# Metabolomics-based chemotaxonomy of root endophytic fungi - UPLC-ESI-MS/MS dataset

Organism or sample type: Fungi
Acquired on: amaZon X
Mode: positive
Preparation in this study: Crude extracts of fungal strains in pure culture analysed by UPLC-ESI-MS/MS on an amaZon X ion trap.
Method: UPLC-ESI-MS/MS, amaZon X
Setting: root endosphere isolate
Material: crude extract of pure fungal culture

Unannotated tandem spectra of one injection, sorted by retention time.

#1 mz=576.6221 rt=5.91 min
# m/e  INTENSITY
459.039  1.000
445.082  0.901
279.011  0.808
212.994  0.758
312.023  0.673
346.017  0.581
431.098  0.543
298.031  0.539
265.001  0.537
417.072  0.516
246.960  0.491
364.042  0.479
359.985  0.428
267.053  0.410
185.041  0.402
218.979  0.395
558.283  0.372
432.139  0.331
378.069  0.241
459.938  0.202
413.898  0.178
171.015  0.174
233.013  0.172
530.113  0.170
346.983  0.164
198.965  0.148
300.950  0.130
279.861  0.129
361.002  0.125
253.032  0.123
431.291  0.119
219.974  0.118
446.013  0.118
299.031  0.114
315.019  0.114
477.066  0.104

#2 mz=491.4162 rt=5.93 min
# m/e  INTENSITY
279.027  1.000
326.064  0.981
213.026  0.502
281.035  0.261
185.059  0.253
279.996  0.179
326.898  0.071
282.056  0.052
166.008  0.046
327.197  0.040
359.996  0.033
214.004  0.032
281.279  0.031
184.775  0.028
373.679  0.024
473.066  0.024
473.553  0.021
444.990  0.020

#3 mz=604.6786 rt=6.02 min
# m/e  INTENSITY
473.071  1.000
326.044  0.793
445.107  0.679
213.023  0.355
279.030  0.354
474.067  0.307
281.073  0.279
586.204  0.273
392.030  0.217
327.092  0.210
233.055  0.209
185.001  0.164
360.034  0.161
446.074  0.123
253.022  0.119
428.041  0.115
261.013  0.102
280.010  0.089
282.035  0.089
558.285  0.086
315.065  0.084
373.884  0.080
446.982  0.072
361.056  0.059
587.243  0.058
472.653  0.049
459.146  0.045
374.126  0.042
445.789  0.042
444.187  0.041
375.114  0.041
387.976  0.039
474.962  0.038
325.404  0.038
234.023  0.036
486.966  0.034

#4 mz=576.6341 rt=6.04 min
# m/e  INTENSITY
445.037  1.000
558.267  0.497
331.943  0.477
417.005  0.339
392.005  0.335
261.024  0.268
446.122  0.172
311.987  0.136
417.980  0.112
459.102  0.103
332.904  0.101
559.187  0.095
233.039  0.094
287.076  0.085
265.059  0.084
444.356  0.081
393.019  0.080
431.043  0.076
198.967  0.069
531.224  0.067
234.044  0.066
279.014  0.057
458.868  0.056
400.050  0.055
378.087  0.054
402.984  0.050
267.051  0.047
431.189  0.042
345.964  0.042
392.182  0.039
333.052  0.038
185.055  0.038
244.963  0.038
298.999  0.035
331.246  0.035
312.805  0.034

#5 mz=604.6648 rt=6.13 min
# m/e  INTENSITY
473.065  1.000
325.988  0.815
445.081  0.482
278.971  0.301
212.984  0.250
473.979  0.188
392.041  0.185
185.062  0.175
446.109  0.170
360.029  0.163
298.772  0.116
315.012  0.111
586.347  0.110
586.129  0.107
427.974  0.104
445.764  0.102
232.990  0.100
185.805  0.096
574.129  0.089
281.117  0.088
327.230  0.086
325.165  0.083
279.150  0.083
373.953  0.081
360.805  0.077
447.117  0.077
391.837  0.075
260.962  0.075
359.806  0.062
540.076  0.061
444.713  0.059
365.991  0.054
346.967  0.048
541.227  0.047
558.084  0.044
281.271  0.043

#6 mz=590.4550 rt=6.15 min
# m/e  INTENSITY
279.033  1.000
312.045  0.873
459.074  0.812
431.082  0.764
213.050  0.571
378.053  0.552
359.984  0.470
185.090  0.350
267.092  0.337
572.233  0.309
247.016  0.269
219.044  0.250
346.010  0.232
432.057  0.230
233.076  0.185
315.084  0.165
460.064  0.151
473.122  0.148
280.056  0.147
360.985  0.128
414.063  0.126
214.049  0.120
544.308  0.109
313.059  0.107
239.101  0.099
477.063  0.087
379.071  0.080
347.035  0.078
268.078  0.076
261.057  0.070
527.152  0.059
415.107  0.057
374.049  0.056
573.311  0.056
301.048  0.053
573.103  0.051

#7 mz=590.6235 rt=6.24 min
# m/e  INTENSITY
459.017  1.000
279.042  0.999
431.081  0.901
312.056  0.896
359.966  0.731
213.015  0.516
572.293  0.474
378.010  0.388
267.006  0.341
232.971  0.334
185.095  0.306
280.001  0.281
345.848  0.238
432.085  0.237
460.063  0.234
313.066  0.200
573.227  0.187
425.076  0.173
246.997  0.163
360.987  0.160
261.002  0.154
315.003  0.141
373.989  0.131
474.132  0.128
544.237  0.126
473.000  0.121
326.044  0.114
445.148  0.109
199.111  0.106
380.000  0.104
278.691  0.100
459.652  0.098
478.176  0.096
347.005  0.095
431.837  0.093
545.242  0.092

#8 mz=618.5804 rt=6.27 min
# m/e  INTENSITY
340.030  1.000
487.071  0.961
459.126  0.605
227.064  0.449
374.015  0.317
279.018  0.285
488.075  0.219
295.057  0.219
600.268  0.213
199.066  0.210
460.139  0.162
341.062  0.150
392.091  0.141
442.104  0.116
375.024  0.089
232.965  0.088
228.033  0.078
267.065  0.071
601.312  0.070
261.027  0.070
340.773  0.066
296.110  0.065
280.003  0.064
339.382  0.050
329.105  0.045
555.212  0.041
572.251  0.037
200.080  0.031
393.151  0.029
505.251  0.029
373.436  0.020

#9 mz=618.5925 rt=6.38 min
# m/e  INTENSITY
487.038  1.000
340.060  0.994
226.959  0.543
459.128  0.391
295.072  0.376
488.093  0.336
340.936  0.290
458.252  0.289
199.050  0.279
601.218  0.249
454.023  0.239
374.068  0.234
600.350  0.230
279.019  0.216
232.976  0.213
576.012  0.148
391.789  0.135
442.984  0.133
410.116  0.131
402.022  0.130
539.303  0.129
573.263  0.127
339.303  0.107
459.963  0.107
442.132  0.095
339.760  0.094
430.084  0.093
486.022  0.087
290.959  0.085
329.012  0.084
521.022  0.082
601.408  0.082
296.027  0.080
555.209  0.080
315.706  0.078
503.022  0.077

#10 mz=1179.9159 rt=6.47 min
# m/e  INTENSITY
590.248  1.000
591.320  0.185
1160.190  0.134
849.907  0.122
1162.210  0.106
866.012  0.103
1161.078  0.089
849.015  0.082
808.881  0.076
789.991  0.074
459.116  0.074
1142.158  0.071
705.087  0.068
973.835  0.064
808.078  0.063
971.200  0.058
748.015  0.057
881.928  0.057
749.291  0.057
944.460  0.057
923.940  0.056
1146.349  0.055
1161.523  0.053
848.055  0.052
1017.928  0.051
1129.504  0.050
846.897  0.049
629.891  0.046
1066.170  0.044
527.741  0.044
1081.147  0.043
694.178  0.043
834.069  0.042
571.703  0.041
715.147  0.041
953.123  0.041

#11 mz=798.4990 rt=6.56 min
# m/e  INTENSITY
550.111  1.000
551.089  0.398
532.102  0.268
504.092  0.257
535.033  0.135
548.163  0.124
533.081  0.116
505.079  0.108
517.036  0.104
493.022  0.101
476.074  0.097
635.098  0.083
617.560  0.070
475.002  0.067
247.986  0.065
506.072  0.064
617.866  0.061
636.184  0.056
569.171  0.053
230.075  0.052
552.059  0.051
568.836  0.051
522.038  0.051
275.922  0.048
231.043  0.047
547.138  0.046
273.926  0.046
507.094  0.045
518.045  0.044
536.088  0.042
569.362  0.041
301.922  0.041
635.412  0.040
618.169  0.040
549.152  0.039
478.107  0.037

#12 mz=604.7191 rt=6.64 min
# m/e  INTENSITY
326.045  1.000
473.085  0.967
445.104  0.826
279.020  0.762
213.034  0.653
360.005  0.644
261.047  0.508
233.033  0.486
392.056  0.478
281.091  0.344
586.254  0.303
185.092  0.256
474.117  0.245
315.064  0.206
446.126  0.169
374.058  0.158
428.090  0.146
280.027  0.143
361.010  0.141
327.080  0.115
392.983  0.107
262.058  0.097
282.043  0.095
491.102  0.090
253.164  0.090
487.055  0.073
587.217  0.066
214.134  0.065
315.992  0.061
429.110  0.061
234.060  0.059
375.017  0.055
558.327  0.050
388.068  0.043
541.156  0.043
501.110  0.037

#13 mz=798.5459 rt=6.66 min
# m/e  INTENSITY
505.986  1.000
550.050  0.917
532.019  0.389
504.002  0.328
507.071  0.249
780.212  0.189
551.044  0.169
475.927  0.165
533.075  0.158
569.315  0.152
459.990  0.150
780.943  0.133
517.072  0.132
634.948  0.111
779.229  0.098
635.962  0.095
508.065  0.094
505.177  0.093
781.356  0.087
492.960  0.086
548.543  0.082
550.583  0.082
301.763  0.080
232.032  0.079
617.090  0.078
755.185  0.078
569.008  0.077
782.033  0.076
615.919  0.076
617.464  0.073
523.647  0.073
493.913  0.072
778.860  0.071
457.991  0.071
608.803  0.071
634.722  0.069

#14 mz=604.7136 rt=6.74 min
# m/e  INTENSITY
473.096  1.000
279.029  0.843
326.014  0.797
445.127  0.637
213.042  0.560
360.010  0.496
233.020  0.384
586.274  0.336
281.077  0.311
392.040  0.296
185.063  0.295
261.027  0.273
428.075  0.204
373.997  0.200
446.066  0.196
474.100  0.193
280.016  0.151
315.017  0.151
360.976  0.143
326.976  0.142
491.144  0.123
398.960  0.109
387.957  0.109
487.075  0.105
558.268  0.101
292.110  0.092
393.048  0.089
340.020  0.086
587.262  0.084
234.085  0.073
186.069  0.068
282.157  0.066
253.021  0.060
261.957  0.059
447.133  0.056
375.123  0.055

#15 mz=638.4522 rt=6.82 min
# m/e  INTENSITY
359.901  1.000
260.941  0.739
563.115  0.718
621.273  0.687
478.991  0.627
302.897  0.578
607.272  0.489
425.991  0.486
473.119  0.475
407.210  0.423
472.709  0.416
314.990  0.361
592.053  0.355
294.897  0.348
372.834  0.339
361.084  0.330
213.053  0.314
366.897  0.290
605.118  0.284
593.178  0.253
507.146  0.240
189.240  0.224
219.957  0.210
472.946  0.207
575.428  0.206
225.082  0.181
326.053  0.169
595.865  0.157
446.027  0.097
620.141  0.093
360.127  0.077
358.831  0.053
233.011  0.042
399.884  0.033
505.074  0.032
446.542  0.027

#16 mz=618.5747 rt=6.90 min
# m/e  INTENSITY
340.001  1.000
459.105  0.887
487.084  0.839
227.019  0.696
374.039  0.693
278.994  0.653
295.031  0.525
392.022  0.469
199.038  0.454
488.137  0.373
261.021  0.347
232.990  0.324
600.247  0.282
329.040  0.225
460.079  0.178
505.081  0.133
375.048  0.123
340.935  0.123
442.033  0.107
374.660  0.095
359.919  0.069
556.351  0.063
402.035  0.063
296.076  0.062
267.158  0.061
601.175  0.059
516.116  0.058
505.979  0.057
293.061  0.056
200.027  0.056
280.061  0.054
573.334  0.044
452.989  0.044
533.696  0.043
393.061  0.039
300.757  0.038

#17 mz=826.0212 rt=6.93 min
# m/e  INTENSITY
533.099  1.000
294.092  0.566
401.979  0.507
279.034  0.293
292.053  0.281
534.061  0.210
403.027  0.165
254.952  0.126
806.294  0.092
515.161  0.083
533.767  0.082
293.021  0.057
391.773  0.050
532.646  0.046
807.129  0.045
409.084  0.045
295.030  0.045
807.506  0.040
696.158  0.038
515.899  0.038
403.820  0.037
256.033  0.036
367.935  0.035
370.023  0.034
725.961  0.033
809.160  0.032
280.051  0.031
504.897  0.031
700.428  0.029
667.392  0.029
373.234  0.027
486.869  0.026
808.324  0.025
532.453  0.025
809.399  0.025
239.053  0.024

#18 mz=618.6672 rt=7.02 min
# m/e  INTENSITY
487.118  1.000
392.052  0.888
339.934  0.862
445.210  0.815
459.050  0.726
260.975  0.699
278.848  0.583
326.928  0.525
460.072  0.515
588.431  0.447
228.037  0.441
373.864  0.375
412.943  0.366
394.929  0.338
556.429  0.318
279.067  0.316
226.969  0.311
374.153  0.283
488.365  0.283
588.116  0.274
262.053  0.265
341.148  0.260
441.991  0.251
282.022  0.240
326.022  0.230
443.125  0.212
416.085  0.187
601.436  0.176
410.084  0.158
233.143  0.151
501.167  0.148
600.068  0.142
504.803  0.130
505.585  0.124
600.266  0.121
192.021  0.111

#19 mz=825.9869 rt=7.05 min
# m/e  INTENSITY
808.307  1.000
792.608  0.870
794.383  0.765
707.084  0.505
807.307  0.414
351.959  0.390
366.898  0.389
542.870  0.384
307.116  0.382
790.231  0.382
781.090  0.371
416.710  0.354
788.196  0.349
807.023  0.346
755.303  0.343
334.022  0.340
668.178  0.329
294.053  0.320
810.584  0.319
415.867  0.311
301.991  0.303
589.993  0.298
722.991  0.296
695.240  0.293
693.336  0.287
763.245  0.280
806.211  0.278
325.866  0.278
531.175  0.271
401.272  0.248
694.369  0.244
407.803  0.240
792.331  0.237
765.335  0.227
405.210  0.227
323.928  0.223

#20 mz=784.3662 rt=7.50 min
# m/e  INTENSITY
506.039  1.000
507.003  0.516
653.130  0.502
392.902  0.321
293.840  0.321
520.101  0.245
359.956  0.233
654.286  0.204
393.676  0.171
765.395  0.156
393.983  0.147
767.385  0.119
547.059  0.119
652.685  0.113
526.213  0.110
597.303  0.104
477.721  0.102
740.397  0.098
283.027  0.096
329.897  0.088
521.148  0.083
764.935  0.081
638.929  0.078
652.483  0.078
729.428  0.075
534.178  0.075
392.408  0.072
503.991  0.071
372.928  0.068
367.991  0.067
505.044  0.066
494.023  0.065
352.803  0.065
400.990  0.065
615.026  0.064
580.272  0.062

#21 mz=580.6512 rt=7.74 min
# m/e  INTENSITY
552.206  1.000
553.205  0.343
453.110  0.135
354.995  0.086
468.334  0.072
537.228  0.068
439.213  0.054
339.991  0.052
508.928  0.045
376.897  0.043
554.022  0.043
466.209  0.043
480.009  0.039
508.128  0.039
343.883  0.038
452.934  0.037
454.060  0.037
405.076  0.035
383.991  0.034
438.929  0.033
381.991  0.029
361.928  0.028
534.053  0.027
345.149  0.027
467.116  0.026
562.240  0.025
384.928  0.023
374.896  0.021
335.021  0.021
365.897  0.021

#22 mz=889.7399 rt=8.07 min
# m/e  INTENSITY
572.242  1.000
318.178  0.725
573.233  0.249
319.203  0.089
300.145  0.055
459.084  0.042
473.084  0.034
544.243  0.033
282.148  0.024

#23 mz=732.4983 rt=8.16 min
# m/e  INTENSITY
318.158  1.000
566.181  0.604
452.997  0.282
567.224  0.228
538.189  0.215
354.016  0.161
453.983  0.148
326.030  0.127
319.115  0.092
425.045  0.088
568.158  0.080
713.298  0.073
326.927  0.049
601.177  0.047
300.026  0.041
354.941  0.038
685.176  0.032
539.156  0.030
426.025  0.030
279.084  0.027
319.258  0.026
282.137  0.025
686.241  0.024

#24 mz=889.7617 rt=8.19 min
# m/e  INTENSITY
572.234  1.000
318.168  0.806
807.319  0.347
573.278  0.323
871.138  0.245
472.742  0.216
459.086  0.178
721.292  0.171
806.201  0.157
859.309  0.128
722.241  0.127
319.107  0.122
808.292  0.118
527.276  0.117
855.397  0.115
270.209  0.110
577.241  0.110
520.460  0.108
445.101  0.103
828.398  0.098
870.147  0.098
632.017  0.096
360.012  0.095
578.865  0.094
843.118  0.086
510.897  0.086
577.806  0.086
727.460  0.086
471.136  0.081
515.990  0.077
437.089  0.076
300.065  0.074
842.230  0.073
617.454  0.069
870.290  0.068
537.178  0.067

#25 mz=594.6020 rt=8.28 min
# m/e  INTENSITY
566.230  1.000
467.091  0.258
567.210  0.245
453.068  0.227
419.203  0.077
480.178  0.064
464.027  0.059
395.115  0.049
495.050  0.044
454.081  0.043
476.189  0.043
354.079  0.035
468.032  0.035
568.139  0.032
436.891  0.032
577.191  0.029
509.160  0.027
420.091  0.027
481.197  0.027
548.397  0.026
320.053  0.023
219.053  0.022

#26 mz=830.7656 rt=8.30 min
# m/e  INTENSITY
552.171  1.000
699.309  0.609
553.191  0.299
671.291  0.290
700.250  0.239
439.033  0.208
453.064  0.156
672.297  0.151
812.390  0.144
339.995  0.124
784.427  0.122
354.020  0.121
311.993  0.111
524.218  0.094
813.392  0.080
325.987  0.072
411.053  0.054
701.304  0.053
440.041  0.052
717.390  0.050
340.995  0.049
525.162  0.042
554.086  0.041
454.091  0.041
673.341  0.035
354.982  0.028
784.184  0.026
425.026  0.023
786.456  0.023
312.992  0.022
554.265  0.021
768.475  0.021
814.403  0.021
785.431  0.020

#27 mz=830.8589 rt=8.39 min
# m/e  INTENSITY
552.184  1.000
699.321  0.422
553.171  0.264
672.252  0.251
671.324  0.220
700.290  0.195
453.013  0.171
812.400  0.155
665.301  0.152
326.050  0.151
814.409  0.145
813.406  0.113
353.936  0.105
698.909  0.081
524.181  0.075
666.335  0.073
784.265  0.068
718.354  0.052
454.101  0.051
796.989  0.051
554.182  0.050
339.936  0.050
326.966  0.047
567.190  0.044
525.123  0.042
601.172  0.041
566.059  0.039
786.372  0.037
777.637  0.034
717.218  0.033
439.078  0.032
505.959  0.027
731.244  0.027
796.362  0.027
438.816  0.027
311.997  0.026

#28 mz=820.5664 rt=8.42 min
# m/e  INTENSITY
689.196  1.000
661.164  0.616
542.114  0.608
690.204  0.378
662.166  0.261
802.298  0.220
543.050  0.117
803.353  0.085
514.039  0.059
774.340  0.052
801.380  0.048
689.619  0.046
428.932  0.044
800.375  0.042
660.576  0.039
688.627  0.038
515.067  0.038
661.836  0.038
660.786  0.035
392.009  0.026
691.097  0.024
773.293  0.021
568.782  0.021

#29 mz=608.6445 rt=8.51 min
# m/e  INTENSITY
580.280  1.000
581.291  0.319
467.136  0.283
494.156  0.092
433.136  0.074
468.144  0.065
582.324  0.055
564.219  0.032
460.175  0.030
495.168  0.029
367.974  0.029
481.130  0.026
590.238  0.025
434.229  0.023
508.223  0.023

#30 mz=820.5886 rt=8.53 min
# m/e  INTENSITY
689.164  1.000
661.169  0.564
802.425  0.560
655.149  0.546
801.405  0.462
802.092  0.416
690.062  0.396
656.127  0.364
542.000  0.288
787.245  0.240
707.335  0.204
599.241  0.203
803.149  0.198
653.808  0.197
542.226  0.193
473.959  0.183
421.991  0.180
662.022  0.173
611.053  0.168
330.803  0.162
541.179  0.161
620.386  0.161
774.086  0.160
615.239  0.160
787.447  0.159
489.866  0.157
647.411  0.151
785.654  0.149
709.357  0.148
703.306  0.141
443.779  0.136
660.683  0.129
774.282  0.129
785.402  0.127
625.179  0.123
740.398  0.122

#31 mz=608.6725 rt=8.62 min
# m/e  INTENSITY
580.264  1.000
581.259  0.318
467.141  0.234
582.288  0.080
468.180  0.078
494.220  0.056
481.119  0.055
434.061  0.036
495.115  0.034
320.060  0.027
423.999  0.024
469.168  0.023
367.964  0.022
432.967  0.022
590.276  0.021
460.103  0.021
564.054  0.021

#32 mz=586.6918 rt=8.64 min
# m/e  INTENSITY
473.097  1.000
558.217  0.395
474.100  0.297
487.109  0.232
541.216  0.228
445.071  0.204
360.112  0.146
261.031  0.101
568.198  0.094
428.116  0.094
559.213  0.087
361.029  0.085
439.054  0.071
472.723  0.070
439.995  0.067
373.948  0.061
483.022  0.059
326.053  0.059
475.137  0.056
501.124  0.055
541.878  0.051
444.178  0.050
542.196  0.048
459.060  0.048
361.927  0.048
442.090  0.047
459.988  0.041
375.020  0.040
233.971  0.039
486.671  0.037
429.017  0.035
401.991  0.035
232.954  0.034
316.035  0.034
281.057  0.034
445.893  0.033

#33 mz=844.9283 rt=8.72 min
# m/e  INTENSITY
566.200  1.000
713.338  0.516
685.334  0.317
567.200  0.291
453.060  0.234
353.996  0.199
714.363  0.193
326.046  0.162
826.453  0.125
538.238  0.114
686.359  0.109
354.999  0.078
827.491  0.071
425.131  0.063
454.131  0.057
568.218  0.052
539.188  0.049
798.398  0.037
327.046  0.037
731.208  0.036
799.447  0.035
715.300  0.030
614.290  0.029
687.293  0.027
828.333  0.026
455.075  0.023
732.403  0.022

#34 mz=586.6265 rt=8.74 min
# m/e  INTENSITY
473.113  1.000
558.217  0.553
541.181  0.428
474.085  0.322
445.048  0.203
568.255  0.191
487.083  0.180
373.973  0.173
428.047  0.126
542.162  0.105
488.111  0.098
359.947  0.087
446.056  0.081
260.972  0.078
559.224  0.073
483.171  0.066
475.095  0.057
569.189  0.054
501.123  0.051
281.084  0.048
487.718  0.043
429.024  0.043
411.070  0.041
486.571  0.037
472.122  0.036
514.209  0.036
559.492  0.035
513.189  0.033
439.116  0.032
374.689  0.030
261.927  0.030
502.102  0.030
325.867  0.027
543.190  0.027
439.960  0.025
328.822  0.025

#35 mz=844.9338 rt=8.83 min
# m/e  INTENSITY
566.171  1.000
713.307  0.730
567.223  0.480
685.305  0.451
453.079  0.434
354.021  0.371
325.987  0.354
537.066  0.312
714.217  0.300
538.170  0.172
678.214  0.170
467.146  0.167
580.188  0.161
425.015  0.149
798.278  0.137
727.206  0.136
826.367  0.124
827.426  0.121
684.346  0.120
728.455  0.112
730.097  0.102
686.246  0.101
799.382  0.098
581.168  0.097
326.986  0.095
354.931  0.093
540.230  0.085
539.224  0.076
714.329  0.076
828.344  0.072
565.003  0.072
712.225  0.064
551.560  0.061
680.135  0.060
453.965  0.060
451.890  0.057

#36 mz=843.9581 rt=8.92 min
# m/e  INTENSITY
537.106  1.000
678.216  0.515
565.113  0.375
538.081  0.348
650.249  0.273
465.978  0.256
566.105  0.248
712.209  0.193
730.205  0.167
679.156  0.163
437.972  0.144
651.238  0.143
451.951  0.132
797.329  0.124
637.277  0.121
825.307  0.112
713.265  0.102
423.936  0.101
826.346  0.079
466.956  0.072
539.087  0.071
638.249  0.056
452.932  0.054
684.262  0.054
798.392  0.052
591.303  0.052
472.197  0.048
438.974  0.048
625.258  0.047
714.262  0.045
697.314  0.043
696.286  0.041
729.227  0.040
731.220  0.037
827.410  0.033
652.244  0.032

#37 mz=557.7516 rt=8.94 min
# m/e  INTENSITY
521.313  1.000
540.264  0.542
337.209  0.306
445.305  0.281
497.991  0.253
503.346  0.250
340.167  0.245
202.834  0.243
488.084  0.239
312.901  0.227
297.241  0.223
361.209  0.217
365.088  0.214
487.184  0.200
308.084  0.198
433.091  0.182
187.022  0.176
329.960  0.172
328.118  0.170
228.993  0.169
319.084  0.169
169.079  0.167
235.026  0.161
309.147  0.153
335.033  0.145
539.139  0.141
278.116  0.136
281.959  0.132
421.115  0.111
342.959  0.107
441.275  0.107
280.835  0.100
423.178  0.089
493.146  0.088
305.895  0.088
522.366  0.088

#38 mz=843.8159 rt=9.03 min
# m/e  INTENSITY
537.105  1.000
566.165  0.769
678.288  0.647
743.336  0.577
565.216  0.450
538.091  0.402
798.444  0.342
826.368  0.331
354.028  0.320
465.949  0.282
712.303  0.231
684.238  0.229
712.118  0.196
825.335  0.192
744.207  0.191
827.455  0.186
651.140  0.184
451.872  0.181
685.416  0.169
824.613  0.160
518.946  0.159
650.198  0.157
745.430  0.156
797.364  0.155
714.323  0.154
467.020  0.153
358.806  0.142
518.554  0.142
415.022  0.142
759.648  0.141
637.297  0.138
698.365  0.138
812.332  0.138
579.205  0.137
697.114  0.135
326.960  0.133

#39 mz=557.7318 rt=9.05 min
# m/e  INTENSITY
521.292  1.000
344.960  0.457
331.849  0.456
541.252  0.313
539.772  0.301
410.042  0.280
426.054  0.269
194.115  0.266
508.179  0.242
242.834  0.241
444.773  0.233
518.928  0.229
538.084  0.215
436.053  0.207
456.866  0.197
256.084  0.197
164.960  0.173
388.053  0.166
438.083  0.159
312.990  0.158
442.085  0.153
433.337  0.145
185.053  0.143
423.240  0.136
199.053  0.128
244.022  0.122
487.301  0.107
280.208  0.102
375.145  0.098
338.833  0.090
234.990  0.087
431.208  0.085
228.926  0.083
427.991  0.075
179.017  0.063
391.204  0.049

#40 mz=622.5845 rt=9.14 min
# m/e  INTENSITY
594.329  1.000
595.294  0.264
481.153  0.180
368.032  0.083
605.274  0.073
596.208  0.067
447.150  0.060
482.139  0.038
604.161  0.038
508.207  0.038
369.060  0.034
475.063  0.027
395.075  0.026
460.007  0.024
483.446  0.023
310.866  0.023
334.158  0.023
448.189  0.022
377.022  0.022
509.035  0.020
